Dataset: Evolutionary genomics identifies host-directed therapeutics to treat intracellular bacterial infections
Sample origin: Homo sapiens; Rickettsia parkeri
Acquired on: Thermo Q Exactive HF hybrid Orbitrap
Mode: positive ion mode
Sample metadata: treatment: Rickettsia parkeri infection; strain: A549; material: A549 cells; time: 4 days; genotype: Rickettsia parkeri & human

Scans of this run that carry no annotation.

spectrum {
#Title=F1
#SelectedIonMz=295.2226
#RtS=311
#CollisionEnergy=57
peak_mz,relative abundance
54.9908,1
58.0654,3
60.0809,13
104.1070,100
}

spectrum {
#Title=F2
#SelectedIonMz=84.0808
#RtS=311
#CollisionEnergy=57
peak_mz,relative abundance
56.0496,50
84.0809,100
}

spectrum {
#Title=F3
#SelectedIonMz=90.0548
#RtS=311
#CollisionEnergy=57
peak_mz,relative abundance
72.0808,100
}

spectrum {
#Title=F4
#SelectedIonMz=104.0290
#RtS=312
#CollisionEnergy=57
peak_mz,relative abundance
58.0653,23
59.0732,5
60.0810,100
}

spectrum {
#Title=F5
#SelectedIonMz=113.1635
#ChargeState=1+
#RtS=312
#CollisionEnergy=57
peak_mz,relative abundance
68.0577,47
96.0887,100
109.9033,25
}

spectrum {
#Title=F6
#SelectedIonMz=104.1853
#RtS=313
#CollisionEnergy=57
peak_mz,relative abundance
58.0653,21
59.0731,6
60.0809,100
}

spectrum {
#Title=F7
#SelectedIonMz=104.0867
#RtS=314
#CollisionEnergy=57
peak_mz,relative abundance
58.0653,21
59.0732,4
60.0809,100
}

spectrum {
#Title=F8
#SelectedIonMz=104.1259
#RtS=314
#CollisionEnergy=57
peak_mz,relative abundance
58.0653,21
59.0732,4
60.0809,100
}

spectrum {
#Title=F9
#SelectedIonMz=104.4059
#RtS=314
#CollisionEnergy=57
peak_mz,relative abundance
58.0653,22
59.0731,4
60.0810,100
}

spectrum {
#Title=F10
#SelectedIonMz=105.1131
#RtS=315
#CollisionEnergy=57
peak_mz,relative abundance
58.0653,3
59.0687,4
60.0809,13
61.0843,19
105.1104,100
}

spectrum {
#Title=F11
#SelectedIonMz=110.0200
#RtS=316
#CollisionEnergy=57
peak_mz,relative abundance
69.0331,28
72.0017,21
72.9369,24
87.0039,100
}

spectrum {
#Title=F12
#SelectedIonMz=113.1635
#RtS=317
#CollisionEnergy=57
peak_mz,relative abundance
66.1155,6
68.1297,2
69.1374,31
71.6716,1
96.0889,7
113.1635,100
}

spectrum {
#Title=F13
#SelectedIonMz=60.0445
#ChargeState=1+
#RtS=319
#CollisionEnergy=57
peak_mz,relative abundance
53.0024,2
60.0446,100
}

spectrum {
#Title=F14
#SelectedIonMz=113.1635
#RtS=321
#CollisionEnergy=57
peak_mz,relative abundance
68.0576,21
69.0448,21
83.9846,21
91.9749,17
96.0891,100
}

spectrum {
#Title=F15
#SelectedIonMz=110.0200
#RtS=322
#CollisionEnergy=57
peak_mz,relative abundance
65.9404,21
75.1069,22
87.0042,100
108.0631,19
}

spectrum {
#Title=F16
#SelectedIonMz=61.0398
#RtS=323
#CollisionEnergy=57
peak_mz,relative abundance
61.0398,100
}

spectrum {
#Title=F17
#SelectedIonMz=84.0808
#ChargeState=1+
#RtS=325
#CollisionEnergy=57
peak_mz,relative abundance
56.0497,48
84.0808,100
}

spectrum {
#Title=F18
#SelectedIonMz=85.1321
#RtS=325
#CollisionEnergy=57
peak_mz,relative abundance
52.0265,2
65.9565,2
66.1154,88
68.1295,100
69.5683,2
85.1322,45
}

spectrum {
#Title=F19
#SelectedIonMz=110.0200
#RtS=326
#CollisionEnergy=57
peak_mz,relative abundance
67.0567,26
77.9986,31
87.0042,100
}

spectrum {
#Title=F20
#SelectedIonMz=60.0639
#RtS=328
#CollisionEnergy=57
peak_mz,relative abundance
60.0446,87
60.0575,28
60.0639,100
60.0809,13
}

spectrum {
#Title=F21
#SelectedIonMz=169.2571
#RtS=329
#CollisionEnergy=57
peak_mz,relative abundance
66.1155,19
68.1295,24
85.1322,100
169.2572,2
}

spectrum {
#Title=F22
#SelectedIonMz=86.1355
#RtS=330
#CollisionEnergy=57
peak_mz,relative abundance
66.6634,1
67.1128,13
67.1188,83
68.1296,2
69.0698,4
69.1267,17
69.1329,100
76.5580,1
86.1354,49
}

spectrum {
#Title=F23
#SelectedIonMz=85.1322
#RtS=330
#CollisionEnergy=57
peak_mz,relative abundance
66.1155,91
68.1295,100
85.1322,45
}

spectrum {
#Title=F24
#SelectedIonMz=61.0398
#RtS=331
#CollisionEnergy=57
peak_mz,relative abundance
50.2000,2
57.9635,3
61.0398,100
}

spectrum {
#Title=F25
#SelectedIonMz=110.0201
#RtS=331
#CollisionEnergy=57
peak_mz,relative abundance
60.0458,25
87.0039,100
99.0159,28
}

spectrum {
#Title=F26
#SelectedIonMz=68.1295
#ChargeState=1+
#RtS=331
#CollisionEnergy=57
peak_mz,relative abundance
66.1155,100
68.1295,3
}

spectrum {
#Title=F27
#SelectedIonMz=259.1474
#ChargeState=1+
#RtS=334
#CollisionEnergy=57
peak_mz,relative abundance
50.5451,96
58.6691,94
60.5568,97
62.8598,97
72.2981,93
82.5365,91
112.3613,100
}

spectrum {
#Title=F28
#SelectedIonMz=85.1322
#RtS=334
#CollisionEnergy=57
peak_mz,relative abundance
66.1155,84
68.1295,100
85.1322,48
}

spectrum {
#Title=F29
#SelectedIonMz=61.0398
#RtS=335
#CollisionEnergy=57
peak_mz,relative abundance
52.4824,2
61.0398,100
}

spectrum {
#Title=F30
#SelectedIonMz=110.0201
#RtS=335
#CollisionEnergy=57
peak_mz,relative abundance
56.6638,35
57.0452,34
87.0040,100
}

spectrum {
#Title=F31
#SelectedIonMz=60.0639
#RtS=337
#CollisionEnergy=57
peak_mz,relative abundance
59.1895,1
60.0446,78
60.0576,23
60.0639,100
}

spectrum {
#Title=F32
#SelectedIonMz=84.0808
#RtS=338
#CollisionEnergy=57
peak_mz,relative abundance
56.0497,37
84.0808,100
}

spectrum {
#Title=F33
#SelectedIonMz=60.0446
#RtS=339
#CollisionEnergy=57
peak_mz,relative abundance
53.8740,1
60.0446,100
}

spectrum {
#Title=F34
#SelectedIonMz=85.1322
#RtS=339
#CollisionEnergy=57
peak_mz,relative abundance
66.1155,86
68.1295,100
85.1322,49
}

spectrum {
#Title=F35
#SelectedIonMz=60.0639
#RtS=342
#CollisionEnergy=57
peak_mz,relative abundance
60.0446,72
60.0576,24
60.0639,100
}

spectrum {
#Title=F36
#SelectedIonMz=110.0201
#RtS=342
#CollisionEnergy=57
peak_mz,relative abundance
57.9385,33
59.0809,52
87.0041,100
}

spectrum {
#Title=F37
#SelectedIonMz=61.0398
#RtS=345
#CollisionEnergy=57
peak_mz,relative abundance
51.3492,2
61.0398,100
}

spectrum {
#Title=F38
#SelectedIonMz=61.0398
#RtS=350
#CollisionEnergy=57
peak_mz,relative abundance
57.5287,3
61.0398,100
}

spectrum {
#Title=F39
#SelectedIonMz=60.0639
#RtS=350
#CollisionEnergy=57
peak_mz,relative abundance
60.0446,60
60.0558,26
60.0578,18
60.0639,100
}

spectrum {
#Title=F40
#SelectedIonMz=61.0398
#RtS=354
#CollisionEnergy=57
peak_mz,relative abundance
50.8456,2
61.0398,100
}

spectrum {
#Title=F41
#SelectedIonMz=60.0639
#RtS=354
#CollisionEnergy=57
peak_mz,relative abundance
53.5325,1
60.0639,100
}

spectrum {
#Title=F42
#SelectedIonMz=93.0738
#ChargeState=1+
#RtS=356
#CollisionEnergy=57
peak_mz,relative abundance
52.0081,99
54.9213,95
65.8187,99
89.1998,100
}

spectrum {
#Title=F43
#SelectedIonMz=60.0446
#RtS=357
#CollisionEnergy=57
peak_mz,relative abundance
60.0446,47
60.0559,42
60.0639,100
}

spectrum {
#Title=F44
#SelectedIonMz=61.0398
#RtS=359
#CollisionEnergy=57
peak_mz,relative abundance
52.5817,3
54.1364,3
61.0398,100
}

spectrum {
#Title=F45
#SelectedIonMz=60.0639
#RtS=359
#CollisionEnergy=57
peak_mz,relative abundance
59.1238,1
60.0446,48
60.0557,31
60.0578,18
60.0639,100
}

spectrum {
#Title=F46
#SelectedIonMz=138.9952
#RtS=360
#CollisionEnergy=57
peak_mz,relative abundance
56.9426,64
113.1520,36
113.9637,100
}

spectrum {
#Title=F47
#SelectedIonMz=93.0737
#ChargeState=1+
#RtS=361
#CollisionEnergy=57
peak_mz,relative abundance
51.0177,65
53.9032,64
58.0166,64
61.9456,67
65.9873,74
68.9798,72
69.0294,75
77.1116,78
77.9954,76
78.0372,64
83.0049,100
89.9442,65
90.8838,73
}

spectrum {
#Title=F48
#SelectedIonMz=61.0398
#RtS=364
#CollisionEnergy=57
peak_mz,relative abundance
55.2532,3
61.0398,100
}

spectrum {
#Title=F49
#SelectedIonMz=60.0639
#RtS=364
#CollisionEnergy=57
peak_mz,relative abundance
60.0446,38
60.0558,38
60.0576,14
60.0639,100
}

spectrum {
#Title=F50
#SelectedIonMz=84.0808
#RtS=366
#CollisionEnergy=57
peak_mz,relative abundance
56.0497,63
84.0810,100
}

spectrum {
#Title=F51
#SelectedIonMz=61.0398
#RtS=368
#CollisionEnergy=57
peak_mz,relative abundance
61.0398,100
}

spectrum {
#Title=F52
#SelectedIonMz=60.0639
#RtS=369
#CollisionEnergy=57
peak_mz,relative abundance
52.3153,1
60.0639,100
}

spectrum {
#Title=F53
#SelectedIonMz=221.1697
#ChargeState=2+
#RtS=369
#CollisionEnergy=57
peak_mz,relative abundance
57.0700,8
58.0653,11
62.0601,7
67.0543,7
79.0540,11
81.0699,65
84.0809,19
95.0853,9
102.0914,100
123.1168,90
124.1194,4
302.1961,55
303.1975,3
424.3051,10
}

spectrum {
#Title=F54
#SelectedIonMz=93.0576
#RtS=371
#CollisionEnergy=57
peak_mz,relative abundance
52.7813,83
56.4806,100
56.5794,87
79.8553,88
}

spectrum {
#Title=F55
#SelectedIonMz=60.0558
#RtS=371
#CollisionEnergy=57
peak_mz,relative abundance
60.0557,100
60.0637,15
}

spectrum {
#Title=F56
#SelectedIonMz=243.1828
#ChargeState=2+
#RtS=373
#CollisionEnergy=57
peak_mz,relative abundance
58.0653,6
62.0602,13
67.0543,4
79.0541,4
81.0699,21
84.0808,20
95.0855,3
102.0913,100
103.0946,3
123.1169,23
128.1070,3
243.1828,71
302.1958,24
424.3055,3
}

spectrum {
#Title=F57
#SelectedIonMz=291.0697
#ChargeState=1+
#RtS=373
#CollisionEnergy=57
peak_mz,relative abundance
159.0277,100
291.0698,35
}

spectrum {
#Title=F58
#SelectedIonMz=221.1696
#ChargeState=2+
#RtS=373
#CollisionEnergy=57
peak_mz,relative abundance
58.0653,100
62.0602,18
67.0544,6
79.0543,8
81.0699,45
84.0808,19
95.0856,6
102.0913,82
123.1168,48
140.1433,5
221.1696,88
258.1699,46
302.1962,10
380.2791,8
}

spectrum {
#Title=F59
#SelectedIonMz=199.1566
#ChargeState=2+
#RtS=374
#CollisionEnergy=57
peak_mz,relative abundance
55.0545,4
58.0653,100
67.0543,4
69.0700,4
74.0965,8
79.0541,4
81.0699,18
84.0805,5
95.0854,3
123.1169,24
199.1564,33
217.4918,3
258.1700,34
380.2798,4
}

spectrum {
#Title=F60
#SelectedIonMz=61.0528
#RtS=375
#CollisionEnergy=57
peak_mz,relative abundance
61.0398,41
61.0529,100
61.0590,99
}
